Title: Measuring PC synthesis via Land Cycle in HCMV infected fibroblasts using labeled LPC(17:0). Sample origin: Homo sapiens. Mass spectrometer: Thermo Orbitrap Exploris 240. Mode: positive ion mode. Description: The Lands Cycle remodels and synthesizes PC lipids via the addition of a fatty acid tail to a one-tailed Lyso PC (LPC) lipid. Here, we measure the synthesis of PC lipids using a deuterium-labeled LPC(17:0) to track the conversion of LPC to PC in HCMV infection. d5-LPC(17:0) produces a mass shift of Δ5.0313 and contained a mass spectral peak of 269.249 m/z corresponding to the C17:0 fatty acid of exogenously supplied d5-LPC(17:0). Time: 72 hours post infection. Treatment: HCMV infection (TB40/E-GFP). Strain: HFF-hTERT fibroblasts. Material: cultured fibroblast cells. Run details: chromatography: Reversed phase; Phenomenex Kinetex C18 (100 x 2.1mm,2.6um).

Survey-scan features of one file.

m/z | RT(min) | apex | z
684.614 | 18.58 | 2.2e5 | -
479.393 | 18.58 | 2.1e5 | 1
494.411 | 18.58 | 1.6e5 | -
568.363 | 18.59 | 4.1e5 | -
521.367 | 18.59 | 1.6e5 | -
424.218 | 19.03 | 1.3e5 | -
363.157 | 19.11 | 1.2e5 | -
423.214 | 19.17 | 4.2e5 | -
464.373 | 19.17 | 1.2e5 | -
520.436 | 19.89 | 2.1e5 | -
572.488 | 19.89 | 1.2e5 | -
564.432 | 19.98 | 1.5e5 | -
467.165 | 20.35 | 1.2e5 | -
471.214 | 20.53 | 1.9e5 | -
469.220 | 20.57 | 1.6e5 | -
531.272 | 20.57 | 1.2e5 | -
483.272 | 20.58 | 2.9e5 | -
535.397 | 20.58 | 2.7e5 | -
409.162 | 20.58 | 1.8e5 | -
413.266 | 20.81 | 6.7e5 | -
441.225 | 20.82 | 1.0e6 | -
489.225 | 20.82 | 5.9e5 | -
382.171 | 20.88 | 1.8e5 | -
592.463 | 20.91 | 1.3e5 | 1
619.491 | 20.94 | 2.2e5 | -
987.914 | 21.34 | 1.1e5 | -
985.898 | 21.34 | 1.0e5 | -
563.429 | 21.46 | 3.7e5 | -
591.460 | 21.46 | 3.4e5 | -
683.319 | 21.71 | 1.3e5 | -
746.570 | 21.81 | 1.8e5 | -
960.895 | 21.81 | 1.7e5 | -
877.805 | 21.81 | 1.5e5 | -
765.578 | 21.81 | 1.4e5 | 1
565.567 | 21.81 | 1.2e5 | -
718.533 | 21.81 | 1.2e5 | 1
704.516 | 21.81 | 1.1e5 | 1
520.333 | 21.84 | 9.7e4 | -
295.957 | 21.85 | 1.4e5 | -
750.559 | 21.85 | 1.2e5 | 1
564.359 | 21.85 | 1.1e5 | 1
414.270 | 21.87 | 1.8e5 | -
445.233 | 21.88 | 1.7e5 | 1
278.245 | 21.92 | 1.2e5 | -
692.835 | 21.94 | 1.2e5 | -
760.823 | 21.94 | 1.1e5 | -
566.889 | 21.95 | 2.9e5 | 1
838.839 | 21.95 | 1.8e5 | 1
420.885 | 21.95 | 9.6e4 | -
624.848 | 21.95 | 9.5e4 | -
226.952 | 21.96 | 4.2e5 | -
362.926 | 21.96 | 1.8e5 | -
430.914 | 21.97 | 4.8e5 | 1
498.901 | 21.97 | 3.1e5 | 1
702.864 | 21.98 | 3.2e5 | 1
770.852 | 21.98 | 2.1e5 | 1
634.877 | 21.99 | 2.4e5 | -
760.586 | 22.01 | 3.9e5 | -
732.554 | 22.01 | 1.3e5 | -
760.586 | 22.09 | 1.1e5 | -
760.586 | 22.37 | 6.4e5 | 1
732.554 | 22.37 | 3.0e5 | 1
786.601 | 22.37 | 2.7e5 | 1
663.454 | 22.37 | 1.9e5 | 1
788.617 | 22.37 | 1.6e5 | 1
758.570 | 22.37 | 1.4e5 | -
764.640 | 22.37 | 1.2e5 | 1
642.567 | 22.38 | 9.7e4 | -
760.586 | 22.48 | 5.2e5 | 1
732.555 | 22.48 | 2.7e5 | 1
786.602 | 22.48 | 2.4e5 | 1
663.454 | 22.48 | 2.2e5 | 1
758.570 | 22.48 | 1.3e5 | 1
788.617 | 22.48 | 1.2e5 | 1
642.567 | 22.48 | 1.1e5 | 1
764.641 | 22.48 | 1.0e5 | 1
350.893 | 23.37 | 9.6e4 | -
282.905 | 23.51 | 1.1e5 | -
484.269 | 26.49 | 1.8e5 | 1
436.269 | 26.57 | 2.9e5 | -
642.567 | 26.57 | 1.0e5 | -
760.585 | 26.57 | 9.8e4 | 1
358.201 | 26.58 | 4.4e5 | 1
616.463 | 26.58 | 1.1e5 | 1
526.316 | 26.60 | 1.2e5 | -
418.259 | 26.61 | 2.9e5 | 1
423.214 | 26.61 | 1.9e5 | -
478.316 | 26.62 | 2.8e5 | 1
466.259 | 26.62 | 1.5e5 | 1
209.117 | 26.62 | 1.5e5 | 1
483.272 | 26.63 | 1.4e5 | -
572.437 | 26.66 | 1.3e5 | -
528.410 | 26.68 | 1.2e5 | -
484.384 | 26.70 | 1.1e5 | 1
586.452 | 26.72 | 1.2e5 | -
498.400 | 26.73 | 1.2e5 | -
542.426 | 26.75 | 1.3e5 | 1
403.233 | 26.79 | 1.2e5 | 1
358.368 | 26.80 | 1.6e5 | -
475.297 | 26.80 | 1.4e5 | 1
570.458 | 26.81 | 1.5e5 | -
500.394 | 26.84 | 2.9e5 | 1
614.484 | 26.84 | 1.1e5 | 1
526.431 | 26.87 | 2.0e5 | 1
482.405 | 26.87 | 1.4e5 | -
540.447 | 26.87 | 1.1e5 | 1
438.379 | 26.87 | 1.1e5 | -
584.473 | 26.94 | 9.8e4 | -
496.421 | 26.96 | 1.1e5 | 1
278.245 | 27.05 | 2.8e5 | -
353.266 | 27.06 | 1.8e5 | 1
313.274 | 27.06 | 1.1e5 | -
398.363 | 27.08 | 4.1e5 | 1
420.345 | 27.08 | 1.0e5 | -
306.277 | 27.20 | 2.7e5 | 1
400.181 | 27.21 | 1.2e5 | -
286.301 | 27.22 | 1.2e5 | -
483.347 | 27.22 | 9.9e4 | -
381.298 | 27.26 | 3.4e5 | 1
359.316 | 27.26 | 1.3e5 | -
441.225 | 27.28 | 2.7e5 | -
341.305 | 27.28 | 1.4e5 | 1
376.212 | 27.34 | 3.4e5 | -
489.225 | 27.34 | 1.6e5 | -
558.473 | 27.42 | 1.2e5 | -
399.178 | 27.44 | 4.9e5 | -
381.167 | 27.45 | 1.7e5 | -
394.223 | 27.46 | 3.6e5 | 1
464.373 | 27.47 | 2.3e5 | 1
415.273 | 27.47 | 1.2e5 | 1
436.342 | 27.49 | 3.2e5 | -
371.316 | 27.49 | 3.0e5 | 1
803.543 | 27.49 | 1.9e5 | 1
472.436 | 27.49 | 1.2e5 | 1
414.270 | 27.51 | 7.8e5 | -
450.358 | 27.51 | 5.9e5 | 1
279.159 | 27.51 | 5.6e5 | 1
435.322 | 27.51 | 1.5e5 | -
404.207 | 27.51 | 1.2e5 | 1
312.326 | 27.52 | 1.4e5 | 1
429.240 | 27.52 | 1.1e5 | 1
340.349 | 27.57 | 1.2e5 | -
321.315 | 27.57 | 1.1e5 | -
360.324 | 27.60 | 3.3e5 | -
339.345 | 27.62 | 8.0e5 | -
439.462 | 27.63 | 2.9e5 | -
489.313 | 27.63 | 2.0e5 | 1
614.535 | 27.63 | 1.2e5 | -
366.373 | 27.71 | 2.3e5 | 1
420.319 | 27.73 | 1.9e5 | 1
419.316 | 27.77 | 6.3e5 | -
520.436 | 27.77 | 3.7e5 | 1
441.298 | 27.77 | 2.9e5 | 1
530.441 | 27.77 | 1.1e5 | -
507.366 | 27.79 | 1.7e5 | 1
369.300 | 27.79 | 1.7e5 | -
341.269 | 27.80 | 1.2e5 | 1
502.410 | 27.81 | 3.7e5 | 1
586.504 | 27.81 | 2.2e5 | 1
